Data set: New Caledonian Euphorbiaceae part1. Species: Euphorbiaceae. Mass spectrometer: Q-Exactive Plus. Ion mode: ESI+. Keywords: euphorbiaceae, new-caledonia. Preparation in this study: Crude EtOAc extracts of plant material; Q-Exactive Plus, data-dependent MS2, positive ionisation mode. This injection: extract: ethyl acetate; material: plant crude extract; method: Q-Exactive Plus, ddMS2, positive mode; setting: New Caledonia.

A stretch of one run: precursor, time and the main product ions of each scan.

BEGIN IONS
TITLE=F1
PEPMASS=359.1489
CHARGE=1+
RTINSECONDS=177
327.122 473
313.143 609
313.107 921
309.112 214
300.100 249
299.127 413
284.103 308
283.097 301
281.117 291
281.081 187
266.094 144
254.092 222
253.122 392
253.086 999
240.078 316
238.099 211
181.050 296
121.029 465
END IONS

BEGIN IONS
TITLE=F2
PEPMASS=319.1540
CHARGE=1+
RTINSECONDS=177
227.142 426
199.148 381
171.116 392
165.092 319
157.101 570
149.096 999
147.080 390
145.101 506
137.096 533
131.086 438
123.080 339
121.101 404
119.086 320
109.065 358
107.086 423
105.070 436
93.070 453
81.070 458
END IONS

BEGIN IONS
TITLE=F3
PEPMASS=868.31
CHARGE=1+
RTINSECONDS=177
446.150 309
445.147 999
386.127 108
385.126 301
END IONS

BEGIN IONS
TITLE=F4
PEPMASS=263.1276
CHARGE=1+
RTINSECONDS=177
263.128 351
245.116 455
235.133 339
217.122 833
199.112 242
189.127 449
175.075 303
171.117 239
159.080 282
131.086 440
127.076 416
109.065 999
107.049 305
97.065 252
95.086 603
81.070 631
79.055 263
69.070 340
END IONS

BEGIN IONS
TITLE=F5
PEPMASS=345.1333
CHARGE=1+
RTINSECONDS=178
253.122 627
239.107 343
225.128 436
213.091 378
211.111 339
203.070 533
193.086 412
185.096 599
175.075 999
159.080 494
157.101 334
147.080 953
131.085 409
121.065 526
97.065 346
97.029 435
95.050 351
69.034 290
END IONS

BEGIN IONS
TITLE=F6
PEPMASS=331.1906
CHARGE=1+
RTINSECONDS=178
316.090 216
314.183 116
313.180 999
295.170 214
267.173 131
253.158 113
249.164 108
239.179 108
225.164 281
213.127 181
211.147 90
211.112 173
197.132 170
195.117 88
185.133 146
183.117 165
171.117 337
157.101 85
END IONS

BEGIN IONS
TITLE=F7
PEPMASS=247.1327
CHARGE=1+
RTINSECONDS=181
247.133 968
229.122 136
219.137 75
205.122 88
201.127 222
183.117 129
174.102 86
173.132 134
173.096 999
159.117 97
159.080 81
145.101 284
143.085 89
131.085 138
125.023 260
123.081 99
119.086 100
105.070 81
END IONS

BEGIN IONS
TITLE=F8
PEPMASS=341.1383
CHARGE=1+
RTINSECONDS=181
323.127 136
308.104 129
292.107 121
291.101 751
283.096 202
279.101 153
276.078 186
271.096 428
270.088 324
263.106 328
239.070 286
231.080 162
217.085 153
211.075 174
189.091 251
187.075 338
175.075 266
137.060 999
END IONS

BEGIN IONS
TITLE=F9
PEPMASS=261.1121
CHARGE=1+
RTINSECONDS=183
261.111 97
220.105 37
219.101 595
202.094 69
201.091 999
191.107 36
189.091 424
187.075 33
186.068 158
175.076 44
174.067 88
170.072 57
169.065 108
159.080 86
158.072 30
157.065 54
141.070 103
131.086 61
END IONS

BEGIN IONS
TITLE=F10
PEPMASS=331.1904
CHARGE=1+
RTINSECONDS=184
331.190 390
313.179 248
295.169 145
285.185 293
285.149 246
273.148 158
267.174 225
267.138 158
255.138 154
239.179 145
203.106 999
175.075 741
149.096 185
131.085 546
121.101 192
119.086 192
107.086 162
105.070 188
END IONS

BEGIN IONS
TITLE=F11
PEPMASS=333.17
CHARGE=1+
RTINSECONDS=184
333.168 999
315.159 454
303.158 609
203.070 225
191.070 184
189.091 215
187.075 207
181.049 181
177.091 360
175.075 196
163.075 183
163.039 260
159.080 195
151.111 169
151.039 208
131.085 167
109.101 196
97.065 410
END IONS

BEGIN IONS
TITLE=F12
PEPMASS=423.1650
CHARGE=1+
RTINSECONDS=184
299.128 475
281.116 528
255.138 472
253.122 999
235.112 622
225.127 502
209.132 469
193.086 531
191.070 626
187.075 469
175.075 470
163.076 532
159.080 496
149.096 589
143.085 567
137.060 848
107.050 470
95.050 578
END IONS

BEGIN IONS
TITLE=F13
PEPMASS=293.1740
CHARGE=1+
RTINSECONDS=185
293.172 848
233.154 164
215.143 368
197.132 144
187.148 181
175.111 229
173.096 999
161.096 220
159.116 149
159.080 354
147.080 121
145.101 481
131.085 180
121.065 188
119.085 124
107.086 171
93.070 142
81.070 127
END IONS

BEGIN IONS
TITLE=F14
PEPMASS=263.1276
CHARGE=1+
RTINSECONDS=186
263.128 458
217.122 350
189.127 440
175.112 180
175.075 181
173.132 210
171.117 233
161.133 300
159.080 452
147.080 364
137.060 195
131.086 999
127.075 364
121.065 249
109.065 723
97.065 244
81.070 412
69.070 170
END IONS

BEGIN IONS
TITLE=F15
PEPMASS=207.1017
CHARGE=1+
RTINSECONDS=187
207.102 187
190.094 71
189.091 999
161.096 352
END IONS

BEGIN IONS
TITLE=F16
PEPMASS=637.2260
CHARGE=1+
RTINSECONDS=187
637.225 200
441.147 85
440.144 999
425.119 340
411.137 65
410.133 583
410.083 33
395.108 165
203.068 33
175.037 72
END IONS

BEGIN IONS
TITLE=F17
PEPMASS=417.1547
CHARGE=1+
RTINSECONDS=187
233.080 43
205.086 45
191.070 337
181.049 542
173.059 244
167.070 999
163.075 83
145.064 37
131.049 88
107.049 43
END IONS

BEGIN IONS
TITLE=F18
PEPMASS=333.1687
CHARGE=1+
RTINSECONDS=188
333.167 999
315.159 763
297.148 870
287.164 241
269.153 884
257.154 151
245.153 158
243.137 212
239.142 147
231.101 160
229.122 274
227.106 155
219.101 209
215.106 201
201.091 138
185.096 145
173.096 191
95.049 137
END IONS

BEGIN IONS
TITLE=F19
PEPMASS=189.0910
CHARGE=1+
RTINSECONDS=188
189.091 839
174.067 165
161.132 228
161.096 999
161.060 200
147.117 364
146.072 224
145.101 176
133.101 684
131.085 187
119.086 451
109.101 141
107.086 191
105.070 618
95.086 360
93.070 141
91.055 201
81.070 253
END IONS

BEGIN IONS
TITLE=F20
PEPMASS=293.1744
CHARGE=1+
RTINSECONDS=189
293.172 234
233.153 214
215.143 214
187.148 630
173.132 163
173.096 302
159.117 147
159.080 156
145.101 777
133.065 175
131.085 999
119.085 205
107.086 254
105.070 383
95.086 173
93.070 119
81.070 195
69.070 156
END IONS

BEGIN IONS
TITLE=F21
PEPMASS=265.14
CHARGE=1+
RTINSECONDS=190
265.143 46
247.133 83
223.096 125
219.138 113
206.089 70
205.086 999
201.128 32
187.075 53
179.107 39
178.094 34
177.091 486
163.075 48
159.080 206
131.086 40
END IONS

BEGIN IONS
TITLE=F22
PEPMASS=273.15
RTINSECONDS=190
157.101 38
154.021 34
153.018 999
149.059 73
148.047 39
147.044 640
143.085 31
123.044 51
121.065 42
119.049 34
105.070 38
END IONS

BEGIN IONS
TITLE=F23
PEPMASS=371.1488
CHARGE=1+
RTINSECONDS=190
339.122 567
326.115 226
321.112 288
300.099 599
293.117 422
285.075 604
278.093 253
277.087 259
261.091 405
249.090 342
247.095 203
241.086 258
233.096 212
217.086 999
187.075 306
167.070 458
159.080 295
137.060 881
END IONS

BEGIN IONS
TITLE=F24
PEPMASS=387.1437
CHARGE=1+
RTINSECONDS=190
191.070 246
181.049 260
173.060 55
167.070 121
163.075 56
151.039 163
138.063 30
137.060 999
131.049 70
END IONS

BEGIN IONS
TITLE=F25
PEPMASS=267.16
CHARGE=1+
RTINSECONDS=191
249.148 337
233.153 412
221.153 566
206.089 411
203.143 855
185.132 388
175.148 646
165.091 606
163.111 257
161.096 493
151.075 477
147.080 256
145.101 578
123.080 442
119.086 397
107.086 457
105.070 293
95.086 999
END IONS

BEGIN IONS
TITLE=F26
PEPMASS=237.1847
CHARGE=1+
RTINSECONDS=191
237.185 474
219.174 664
201.163 275
163.111 455
159.117 319
145.101 281
137.096 999
135.117 538
133.101 323
123.080 301
121.101 367
111.080 274
109.101 653
107.086 446
95.086 977
93.070 491
81.070 483
69.070 277
END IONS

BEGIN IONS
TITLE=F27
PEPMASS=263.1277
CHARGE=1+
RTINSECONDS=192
263.128 638
217.122 572
189.127 603
177.090 336
175.075 335
173.132 307
171.117 392
161.132 348
159.080 513
147.080 495
145.101 319
143.085 279
131.085 999
127.075 365
121.065 332
109.065 686
93.070 282
81.070 544
END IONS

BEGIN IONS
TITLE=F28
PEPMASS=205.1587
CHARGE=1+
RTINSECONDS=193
205.159 999
187.148 75
177.127 57
161.132 62
159.117 90
149.096 119
145.101 108
145.065 50
135.080 101
131.085 90
121.101 62
119.086 48
107.086 93
105.070 58
97.065 50
95.086 64
93.070 53
69.070 50
END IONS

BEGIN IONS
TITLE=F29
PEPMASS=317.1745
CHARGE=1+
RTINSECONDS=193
317.174 999
299.200 30
299.164 31
287.164 155
257.153 27
215.107 28
198.136 29
197.132 124
185.096 36
182.109 26
169.101 33
163.075 22
161.096 33
159.117 23
155.085 23
107.086 22
105.070 24
97.065 34
END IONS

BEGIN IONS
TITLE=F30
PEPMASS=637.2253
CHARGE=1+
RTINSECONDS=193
637.224 160
441.146 121
440.144 999
425.120 304
410.132 218
395.109 33
175.036 35
END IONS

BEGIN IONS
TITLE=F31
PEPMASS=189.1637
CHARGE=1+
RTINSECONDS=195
189.163 999
161.132 188
147.117 362
145.101 63
143.085 49
133.101 689
121.101 92
119.086 428
109.101 182
107.086 280
105.070 368
95.086 574
93.070 213
91.054 106
81.070 373
69.070 65
67.055 58
55.055 47
END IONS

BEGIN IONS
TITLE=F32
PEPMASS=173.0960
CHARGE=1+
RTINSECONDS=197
173.096 851
158.109 64
158.072 144
155.085 85
148.977 55
146.104 48
145.101 999
145.065 72
143.085 94
131.085 593
130.966 55
130.078 188
129.069 40
117.070 336
105.070 225
91.055 105
81.070 43
67.055 41
END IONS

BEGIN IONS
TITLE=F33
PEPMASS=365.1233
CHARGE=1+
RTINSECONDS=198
264.058 59
263.055 999
248.031 469
233.044 155
231.029 39
230.021 67
219.028 47
203.034 40
85.065 89
67.055 64
END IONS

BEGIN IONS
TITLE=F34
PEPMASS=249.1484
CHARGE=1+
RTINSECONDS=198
249.148 539
231.138 262
203.143 524
185.132 355
175.112 999
173.096 405
167.106 198
161.096 285
157.101 609
147.080 187
121.101 297
119.085 258
109.065 250
107.086 179
97.065 219
93.070 495
83.049 195
75.045 173
END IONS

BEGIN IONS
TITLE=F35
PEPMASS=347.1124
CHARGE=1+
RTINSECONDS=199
264.058 50
263.055 999
262.046 48
261.039 57
248.031 570
247.023 42
233.044 346
233.010 32
231.029 85
230.021 91
220.037 32
219.029 62
203.034 92
174.031 37
85.065 161
67.055 165
57.071 35
55.055 86
END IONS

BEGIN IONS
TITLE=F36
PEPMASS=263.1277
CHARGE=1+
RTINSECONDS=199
263.127 423
248.031 439
217.122 300
189.127 422
175.075 258
173.132 209
171.117 282
161.132 289
159.080 429
147.080 370
131.085 999
127.075 379
121.065 221
119.086 219
109.065 661
97.065 292
81.070 520
69.070 213
END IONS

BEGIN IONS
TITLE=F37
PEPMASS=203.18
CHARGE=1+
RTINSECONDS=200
203.179 999
185.132 122
175.148 124
161.133 296
160.120 210
159.117 166
147.117 802
146.104 195
145.101 195
133.101 421
121.101 237
119.086 490
109.101 377
107.086 290
105.070 445
95.086 505
93.070 159
81.070 280
END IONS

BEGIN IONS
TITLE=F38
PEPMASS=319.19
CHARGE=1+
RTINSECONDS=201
319.189 999
259.168 122
216.110 145
213.128 145
199.149 146
187.112 136
171.117 138
159.116 140
157.101 164
145.101 245
133.101 176
125.060 204
121.101 130
119.086 167
107.086 195
105.070 131
95.086 142
93.070 149
END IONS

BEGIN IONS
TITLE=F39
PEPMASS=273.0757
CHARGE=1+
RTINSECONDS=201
273.075 999
259.055 61
258.052 991
149.060 60
143.085 32
END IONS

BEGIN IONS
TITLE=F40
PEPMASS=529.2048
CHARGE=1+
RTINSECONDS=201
529.204 511
455.163 156
454.224 35
454.160 999
453.151 150
440.141 31
439.136 540
437.152 65
436.150 280
425.158 186
424.149 234
423.140 79
421.125 146
418.139 31
409.128 33
407.144 31
END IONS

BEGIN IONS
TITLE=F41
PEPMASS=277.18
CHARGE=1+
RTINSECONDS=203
277.177 999
217.159 366
199.148 224
189.164 121
173.132 111
161.096 99
159.116 161
157.101 223
147.117 96
143.086 154
133.101 148
131.086 142
119.086 141
107.086 145
105.070 153
95.086 107
93.070 109
81.070 111
END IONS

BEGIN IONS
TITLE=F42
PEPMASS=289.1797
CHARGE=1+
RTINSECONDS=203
289.179 999
271.169 8
253.158 27
211.112 14
199.112 13
197.096 9
187.112 18
186.100 10
185.096 164
177.090 10
173.096 12
161.096 9
161.060 21
159.080 8
135.044 102
121.101 18
109.101 9
95.086 9
END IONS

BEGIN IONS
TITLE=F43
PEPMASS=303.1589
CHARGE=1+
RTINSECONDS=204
303.159 999
285.148 73
267.137 62
243.137 63
217.086 86
201.091 105
191.070 242
179.106 196
177.091 237
159.080 276
151.112 292
151.075 116
151.039 816
137.096 165
137.060 64
109.101 310
97.065 130
95.086 61
END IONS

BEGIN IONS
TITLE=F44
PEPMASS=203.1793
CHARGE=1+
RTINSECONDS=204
203.179 999
175.148 115
161.132 224
161.096 71
147.117 619
146.104 70
133.101 398
123.117 73
121.101 213
119.086 334
109.101 382
107.086 304
105.070 258
95.086 573
93.070 95
81.070 184
69.070 119
67.055 65
END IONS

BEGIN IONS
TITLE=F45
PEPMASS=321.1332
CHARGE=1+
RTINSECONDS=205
279.123 123
261.112 153
251.128 844
233.117 480
219.102 96
205.122 233
187.111 111
159.117 107
151.039 57
137.060 271
127.075 676
125.060 999
123.044 315
109.065 242
107.050 284
97.065 136
81.070 394
69.070 449
END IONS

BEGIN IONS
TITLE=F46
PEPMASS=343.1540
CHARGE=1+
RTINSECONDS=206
343.153 112
311.128 540
297.113 268
293.117 417
278.093 125
267.101 131
265.122 138
265.086 597
261.091 164
237.091 99
233.096 145
175.075 372
163.075 183
161.060 999
137.059 185
133.065 125
131.049 117
105.070 79
END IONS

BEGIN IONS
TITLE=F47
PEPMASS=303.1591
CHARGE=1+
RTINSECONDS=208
303.159 999
267.138 64
243.138 65
217.086 91
201.091 93
191.070 205
179.107 197
177.091 263
175.075 62
159.080 262
151.112 316
151.075 122
151.039 815
137.096 154
137.059 80
109.101 299
97.065 138
95.086 66
END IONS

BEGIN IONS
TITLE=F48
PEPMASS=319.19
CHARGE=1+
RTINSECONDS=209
319.189 999
255.137 51
245.153 67
227.143 82
203.106 85
199.148 77
199.111 65
181.049 66
159.117 75
157.101 110
149.059 136
145.101 74
143.085 62
133.101 48
131.085 93
119.086 56
107.086 66
105.070 71
END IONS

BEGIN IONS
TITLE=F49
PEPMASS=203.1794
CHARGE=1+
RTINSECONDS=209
203.179 999
175.148 164
161.132 349
160.120 106
147.117 977
146.104 129
145.101 113
133.101 721
123.117 131
121.101 297
119.086 687
109.101 493
107.086 309
105.070 461
95.086 805
93.070 160
81.070 361
69.070 183
END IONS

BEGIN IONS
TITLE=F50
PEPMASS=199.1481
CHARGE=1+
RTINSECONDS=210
199.148 999
184.124 58
171.117 203
170.109 45
158.104 51
157.101 803
156.093 35
145.101 37
143.085 494
142.078 64
131.085 67
129.070 81
119.086 70
107.086 46
105.070 141
93.070 61
81.070 35
69.070 70
END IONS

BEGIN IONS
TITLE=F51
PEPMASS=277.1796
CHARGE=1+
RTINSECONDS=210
277.178 442
217.159 999
199.148 502
189.163 290
161.096 347
159.117 752
157.101 638
147.117 267
145.101 276
143.086 387
133.101 521
131.085 371
119.086 536
107.086 376
105.070 512
95.086 327
93.070 261
81.070 282
END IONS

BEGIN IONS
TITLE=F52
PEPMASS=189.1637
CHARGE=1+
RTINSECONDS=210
189.164 999
161.132 222
147.117 385
134.104 44
133.101 764
121.101 100
119.086 601
109.101 223
107.086 240
105.070 391
95.086 606
93.070 198
91.055 117
81.070 370
79.055 40
69.070 62
67.055 66
55.055 50
END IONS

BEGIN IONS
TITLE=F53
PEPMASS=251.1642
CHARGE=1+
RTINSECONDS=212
251.163 330
233.153 999
215.143 191
205.159 228
193.122 113
187.148 230
175.148 107
175.111 111
147.117 199
145.101 227
131.085 127
107.086 193
105.070 114
97.065 135
95.086 153
93.070 134
81.070 379
64.042 112
END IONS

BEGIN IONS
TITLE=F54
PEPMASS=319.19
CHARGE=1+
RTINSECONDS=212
319.189 999
301.180 140
283.205 115
241.158 129
215.106 325
199.111 110
189.091 144
171.117 122
159.117 132
157.101 134
145.101 222
133.101 122
131.085 145
121.101 112
107.086 162
105.070 155
95.086 190
81.070 113
END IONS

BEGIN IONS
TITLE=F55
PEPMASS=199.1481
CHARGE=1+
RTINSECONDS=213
199.148 999
184.125 51
171.117 209
158.105 45
157.101 735
145.101 59
143.085 505
142.077 55
131.085 92
129.070 80
128.950 58
119.086 75
107.086 53
105.070 150
93.070 70
81.070 36
74.097 43
69.070 72
END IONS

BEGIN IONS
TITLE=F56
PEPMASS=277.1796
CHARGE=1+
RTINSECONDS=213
277.178 779
217.159 999
199.148 423
189.164 260
161.096 349
159.117 569
157.101 579
147.117 281
145.101 260
143.086 370
133.101 386
131.085 276
119.086 509
107.086 372
105.070 462
95.086 395
93.070 364
81.070 360
END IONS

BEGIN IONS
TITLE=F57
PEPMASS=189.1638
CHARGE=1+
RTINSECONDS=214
189.164 999
161.132 199
147.117 372
147.080 63
145.101 74
143.086 60
133.101 673
121.101 72
119.086 536
109.101 174
107.086 253
105.070 402
95.086 502
93.070 177
91.055 104
81.070 334
69.071 78
55.055 46
END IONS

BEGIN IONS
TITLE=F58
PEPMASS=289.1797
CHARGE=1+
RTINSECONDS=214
253.158 375
225.127 176
213.127 232
211.111 335
201.127 146
197.096 258
187.111 867
185.096 276
175.112 135
173.096 362
171.080 297
161.096 999
159.080 224
147.080 704
137.060 98
121.065 192
97.065 115
81.070 102
END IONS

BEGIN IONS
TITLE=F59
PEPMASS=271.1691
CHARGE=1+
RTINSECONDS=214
271.169 209
253.158 458
229.158 145
225.127 237
213.127 304
211.111 429
201.127 145
197.096 256
187.111 693
185.096 255
173.096 349
171.080 254
161.096 559
159.080 339
147.080 999
121.065 145
95.086 172
81.070 141
END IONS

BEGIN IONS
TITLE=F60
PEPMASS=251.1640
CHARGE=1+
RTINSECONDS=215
251.164 999
233.154 260
205.159 961
187.148 209
177.091 187
145.101 342
135.117 190
133.101 191
131.085 287
119.086 154
109.101 180
107.086 179
105.070 134
95.086 218
93.070 169
91.055 127
81.070 150
71.050 367
END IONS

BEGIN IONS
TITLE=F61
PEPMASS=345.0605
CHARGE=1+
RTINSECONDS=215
345.060 714
331.040 80
330.037 917
329.028 64
315.013 113
314.039 128
313.034 999
312.026 37
301.034 38
285.039 120
END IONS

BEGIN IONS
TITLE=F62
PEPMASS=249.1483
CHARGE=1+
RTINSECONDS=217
249.148 999
231.138 384
203.143 722
185.132 350
175.148 271
175.111 434
175.075 356
161.132 194
161.096 461
157.101 315
145.101 481
133.101 202
131.086 491
119.086 328
107.086 306
97.065 210
95.086 214
69.070 205
END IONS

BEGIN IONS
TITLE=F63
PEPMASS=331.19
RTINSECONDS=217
331.190 40
313.179 68
295.169 49
271.130 72
247.096 113
203.106 43
189.091 69
181.122 56
177.091 214
164.079 47
163.112 109
163.075 999
147.080 43
137.096 46
135.080 192
125.096 161
109.101 114
107.086 51
END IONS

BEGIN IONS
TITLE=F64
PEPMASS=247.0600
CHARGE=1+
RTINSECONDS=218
247.060 842
233.040 72
232.036 999
218.016 40
217.013 638
END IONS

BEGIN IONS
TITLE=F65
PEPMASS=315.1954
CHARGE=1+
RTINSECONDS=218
315.195 315
297.185 999
269.189 483
255.135 449
251.178 330
241.194 560
241.159 311
233.154 321
209.131 399
199.111 370
185.132 336
171.116 639
157.101 362
153.018 317
151.075 577
119.085 345
107.086 343
95.086 372
END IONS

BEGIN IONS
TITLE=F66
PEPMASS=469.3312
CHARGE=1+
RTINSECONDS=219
423.328 355
203.179 486
201.164 325
191.179 404
189.163 999
163.148 336
149.132 491
147.116 349
135.117 890
133.101 305
123.117 259
121.101 727
119.086 490
109.101 468
107.086 640
95.086 717
93.070 302
81.070 359
END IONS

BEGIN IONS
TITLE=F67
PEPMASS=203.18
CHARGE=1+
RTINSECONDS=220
203.179 999
175.148 123
161.132 240
161.096 90
160.120 93
147.117 620
146.104 111
145.101 105
133.101 331
121.101 245
119.085 242
109.101 317
107.086 323
105.070 234
95.086 517
93.070 121
81.070 216
69.070 101
END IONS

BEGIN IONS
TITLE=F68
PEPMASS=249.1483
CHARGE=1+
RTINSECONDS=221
249.148 999
231.138 306
203.143 516
185.132 365
175.148 340
175.111 603
161.096 293
157.101 547
147.117 222
145.101 291
133.101 193
131.086 158
119.085 200
107.086 251
105.070 158
97.065 166
95.086 154
69.034 160
END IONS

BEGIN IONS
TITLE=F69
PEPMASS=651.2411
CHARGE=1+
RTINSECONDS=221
651.242 278
467.165 98
455.164 156
454.159 999
453.149 163
440.139 89
439.136 750
436.149 414
435.140 85
425.157 267
424.148 277
423.139 100
421.125 189
418.138 41
411.141 43
409.125 91
407.144 75
189.052 82
END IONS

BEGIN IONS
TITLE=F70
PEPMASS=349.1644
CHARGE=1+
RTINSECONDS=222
316.204 247
271.133 453
253.122 248
243.138 999
227.143 223
225.127 439
215.143 438
201.090 375
199.148 301
197.132 435
173.096 280
157.101 495
145.101 355
143.085 331
133.065 237
109.029 288
107.086 225
105.071 290
END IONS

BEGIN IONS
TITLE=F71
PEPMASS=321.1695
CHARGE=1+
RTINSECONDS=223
285.148 292
257.153 646
243.101 315
239.143 398
229.158 468
215.106 999
211.148 595
201.091 346
197.096 394
191.033 381
171.117 304
169.101 760
159.116 372
157.101 522
145.101 425
143.085 416
105.070 349
81.070 284
END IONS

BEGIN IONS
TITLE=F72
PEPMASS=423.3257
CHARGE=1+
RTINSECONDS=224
423.326 484
377.320 999
281.226 496
239.179 290
227.179 288
201.163 363
189.163 314
187.148 294
163.148 364
149.132 284
135.117 313
133.101 245
121.101 410
119.085 343
109.101 308
107.086 407
95.086 672
81.070 325
END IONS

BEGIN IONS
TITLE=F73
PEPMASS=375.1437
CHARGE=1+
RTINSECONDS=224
357.133 999
342.109 592
329.138 124
327.122 86
327.085 309
326.115 320
324.098 135
311.090 139
299.091 114
298.119 102
297.110 87
296.103 210
204.078 98
195.065 217
181.085 92
179.070 112
175.075 108
151.075 537
END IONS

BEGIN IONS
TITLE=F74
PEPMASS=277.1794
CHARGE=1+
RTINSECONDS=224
277.178 470
217.159 227
199.148 177
189.164 80
175.111 95
161.096 999
159.117 99
157.101 189
145.101 187
143.085 339
135.080 128
133.101 225
131.085 145
121.101 73
119.086 336
107.086 116
105.070 185
95.086 121
END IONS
